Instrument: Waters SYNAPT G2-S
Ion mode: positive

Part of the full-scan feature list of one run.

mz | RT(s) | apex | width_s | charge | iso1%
321.201 | 785 | 2.1e2 | 28 | - | -
429.120 | 785 | 2.0e2 | 24 | - | -
167.081 | 785 | 1.9e2 | 15 | - | -
161.019 | 785 | 1.6e2 | 20 | - | -
102.127 | 789 | 3.5e2 | 20 | - | -
359.203 | 789 | 2.8e2 | 122 | - | -
221.075 | 789 | 2.4e2 | 28 | - | -
156.080 | 789 | 2.1e2 | 20 | - | -
339.157 | 793 | 1.6e3 | 16 | - | -
107.967 | 793 | 1.2e3 | 41 | - | -
360.243 | 793 | 1.1e3 | 269 | - | -
315.177 | 793 | 1.1e3 | 106 | - | -
243.120 | 793 | 1.1e3 | 28 | - | -
441.297 | 793 | 1.0e3 | 31 | - | -
301.161 | 793 | 9.4e2 | 36 | - | -
350.254 | 793 | 5.5e2 | 36 | - | -
178.123 | 793 | 4.9e2 | 15 | - | -
251.124 | 793 | 4.0e2 | 23 | - | -
139.098 | 793 | 3.8e2 | 91 | - | -
226.158 | 793 | 3.5e2 | 72 | - | -
192.137 | 793 | 2.8e2 | 28 | - | -
134.097 | 793 | 2.2e2 | 141 | - | -
194.118 | 797 | 1.9e3 | 16 | - | -
213.111 | 797 | 1.6e3 | 28 | - | -
148.087 | 797 | 1.4e3 | 31 | - | -
110.071 | 797 | 1.0e3 | 16 | - | -
163.098 | 797 | 8.7e2 | 32 | - | -
106.951 | 797 | 8.5e2 | 16 | - | -
162.103 | 797 | 8.0e2 | 13 | - | -
331.209 | 797 | 7.7e2 | 47 | - | -
385.291 | 797 | 6.3e2 | 21 | - | -
177.114 | 797 | 6.3e2 | 16 | - | -
187.095 | 797 | 6.2e2 | 123 | - | -
831.723 | 797 | 4.3e2 | 13 | - | -
150.128 | 797 | 4.0e2 | 36 | - | -
134.071 | 797 | 3.8e2 | 24 | - | -
207.111 | 797 | 3.8e2 | 91 | - | -
166.086 | 797 | 3.2e2 | 76 | - | -
220.114 | 797 | 3.0e2 | 31 | - | -
164.144 | 797 | 2.8e2 | 28 | - | -
273.130 | 797 | 2.6e2 | 32 | - | -
252.876 | 797 | 2.5e2 | 25 | - | -
189.113 | 802 | 2.0e3 | 12 | - | -
165.113 | 802 | 1.9e3 | 31 | - | -
144.982 | 802 | 1.6e3 | 28 | - | -
146.980 | 802 | 5.8e2 | 28 | - | -
107.060 | 802 | 4.4e2 | 28 | - | -
184.113 | 802 | 3.0e2 | 28 | - | -
204.889 | 805 | 2.2e3 | 15 | - | -
231.908 | 805 | 1.9e3 | 15 | - | -
112.967 | 805 | 1.8e3 | 20 | - | -
160.949 | 805 | 1.3e3 | 12 | - | -
122.964 | 805 | 1.2e3 | 20 | - | -
134.942 | 805 | 1.1e3 | 12 | - | -
186.922 | 805 | 1.0e3 | 12 | - | -
130.933 | 805 | 9.4e2 | 20 | - | -
264.899 | 805 | 8.3e2 | 12 | - | -
137.924 | 805 | 7.7e2 | 12 | - | -
127.966 | 805 | 5.1e2 | 20 | - | -
145.979 | 805 | 4.6e2 | 28 | - | -
101.986 | 805 | 3.0e2 | 67 | - | -
108.962 | 810 | 2.2e3 | 16 | - | -
109.969 | 810 | 1.0e3 | 20 | - | -
105.954 | 810 | 9.2e2 | 40 | - | -
137.964 | 810 | 8.5e2 | 28 | - | -
197.916 | 810 | 8.4e2 | 20 | - | -
184.885 | 810 | 6.8e2 | 15 | - | -
125.964 | 810 | 4.7e2 | 28 | - | -
156.890 | 813 | 8.6e2 | 23 | - | -
133.064 | 813 | 6.0e2 | 32 | - | -
115.979 | 817 | 4.2e2 | 35 | - | -
212.921 | 817 | 3.8e2 | 28 | - | -
158.002 | 817 | 3.7e2 | 44 | - | -
280.982 | 817 | 3.6e2 | 24 | - | -
211.937 | 817 | 2.1e2 | 43 | - | -
230.890 | 821 | 1.7e3 | 39 | - | -
160.964 | 821 | 4.8e2 | 31 | - | -
113.940 | 821 | 3.0e2 | 39 | - | -
183.915 | 821 | 2.7e2 | 40 | - | -
141.959 | 825 | 2.2e3 | 51 | - | -
102.013 | 825 | 1.5e3 | 75 | - | -
111.969 | 825 | 1.2e3 | 36 | - | -
219.898 | 825 | 6.4e2 | 23 | - | -
201.929 | 825 | 3.5e2 | 39 | - | -
181.412 | 825 | 3.0e2 | 39 | - | -
407.821 | 825 | 3.0e2 | 28 | - | -
246.863 | 825 | 2.6e2 | 28 | - | -
173.930 | 830 | 5.6e2 | 60 | - | -
348.887 | 830 | 4.4e2 | 32 | - | -
331.842 | 830 | 4.2e2 | 31 | - | -
217.859 | 830 | 3.6e2 | 28 | - | -
280.865 | 830 | 3.6e2 | 40 | - | -
229.138 | 830 | 3.5e2 | 47 | - | -
215.920 | 830 | 2.8e2 | 36 | - | -
202.425 | 830 | 2.7e2 | 28 | - | -
247.884 | 830 | 2.5e2 | 20 | - | -
278.908 | 830 | 1.7e2 | 39 | - | -
117.935 | 833 | 2.1e3 | 44 | - | -
142.966 | 833 | 1.5e3 | 47 | - | -
172.977 | 833 | 1.1e3 | 31 | - | -
131.951 | 833 | 8.7e2 | 68 | - | -
193.917 | 833 | 8.1e2 | 63 | - | -
262.857 | 833 | 7.8e2 | 39 | - | -
135.992 | 833 | 6.9e2 | 36 | - | -
197.909 | 833 | 5.7e2 | 44 | - | -
310.937 | 833 | 4.0e2 | 28 | - | -
168.917 | 833 | 3.7e2 | 52 | - | -
196.410 | 833 | 3.6e2 | 36 | - | -
213.888 | 833 | 3.2e2 | 35 | - | -
218.867 | 833 | 3.2e2 | 60 | - | -
151.944 | 833 | 3.2e2 | 20 | - | -
106.992 | 833 | 2.9e2 | 16 | - | -
261.918 | 833 | 2.9e2 | 63 | - | -
295.834 | 833 | 2.7e2 | 36 | - | -
311.840 | 833 | 2.2e2 | 28 | - | -
269.971 | 833 | 2.0e2 | 39 | - | -
188.937 | 838 | 8.4e2 | 44 | - | -
276.882 | 838 | 5.5e2 | 20 | - | -
192.929 | 838 | 5.3e2 | 36 | - | -
311.835 | 838 | 4.8e2 | 44 | - | -
375.848 | 838 | 4.4e2 | 39 | - | -
267.873 | 838 | 3.3e2 | 24 | - | -
301.850 | 838 | 3.0e2 | 28 | - | -
258.885 | 838 | 2.9e2 | 47 | - | -
386.838 | 838 | 2.6e2 | 36 | - | -
157.897 | 838 | 2.6e2 | 20 | - | -
162.938 | 838 | 2.5e2 | 59 | - | -
255.944 | 838 | 2.4e2 | 44 | - | -
115.939 | 838 | 2.2e2 | 40 | - | -
284.846 | 838 | 1.9e2 | 31 | - | -
399.793 | 838 | 1.6e2 | 23 | - | -
192.910 | 838 | 1.3e2 | 16 | - | -
234.863 | 841 | 5.9e2 | 36 | - | -
101.940 | 841 | 5.7e2 | 71 | - | -
248.905 | 841 | 4.5e2 | 31 | - | -
392.814 | 841 | 4.4e2 | 39 | - | -
219.928 | 841 | 4.2e2 | 36 | - | -
216.943 | 841 | 3.7e2 | 31 | - | -
124.976 | 841 | 3.0e2 | 44 | - | -
270.917 | 841 | 2.9e2 | 51 | - | -
237.941 | 841 | 2.8e2 | 32 | - | -
225.888 | 841 | 2.3e2 | 31 | - | -
322.885 | 841 | 2.2e2 | 47 | - | -
116.928 | 841 | 2.0e2 | 28 | - | -
251.901 | 844 | 6.6e2 | 31 | - | -
367.827 | 844 | 5.9e2 | 39 | - | -
194.928 | 844 | 5.5e2 | 36 | - | -
168.926 | 844 | 4.3e2 | 24 | - | -
211.927 | 844 | 4.1e2 | 28 | - | -
165.921 | 844 | 3.2e2 | 60 | - | -
412.761 | 844 | 3.0e2 | 47 | - | -
417.872 | 844 | 1.8e2 | 39 | - | -
248.899 | 849 | 4.5e2 | 24 | - | -
131.962 | 849 | 4.3e2 | 31 | - | -
273.892 | 849 | 3.3e2 | 36 | - | -
193.130 | 849 | 2.7e2 | 47 | - | -
189.047 | 849 | 1.5e2 | 24 | - | -
104.008 | 849 | 1.5e2 | 31 | - | -
247.891 | 852 | 8.4e2 | 42 | - | -
407.826 | 852 | 3.1e2 | 34 | - | -
308.861 | 852 | 2.7e2 | 20 | - | -
310.934 | 857 | 4.1e2 | 16 | - | -
170.991 | 857 | 2.3e2 | 23 | - | -
247.881 | 857 | 2.3e2 | 36 | - | -
379.820 | 857 | 2.2e2 | 40 | - | -
337.860 | 857 | 2.1e2 | 24 | - | -
233.913 | 857 | 1.9e2 | 40 | - | -
224.028 | 861 | 2.6e2 | 31 | - | -
223.961 | 861 | 1.7e2 | 23 | - | -
325.867 | 865 | 4.3e2 | 60 | - | -
335.859 | 865 | 3.8e2 | 39 | - | -
197.898 | 865 | 1.7e2 | 28 | - | -
119.090 | 865 | 1.4e2 | 16 | - | -
201.958 | 869 | 3.5e2 | 32 | - | -
270.888 | 869 | 2.7e2 | 36 | - | -
234.949 | 869 | 2.6e2 | 20 | - | -
219.933 | 872 | 2.4e2 | 20 | - | -
193.946 | 872 | 1.9e2 | 28 | - | -
127.974 | 872 | 1.8e2 | 28 | - | -
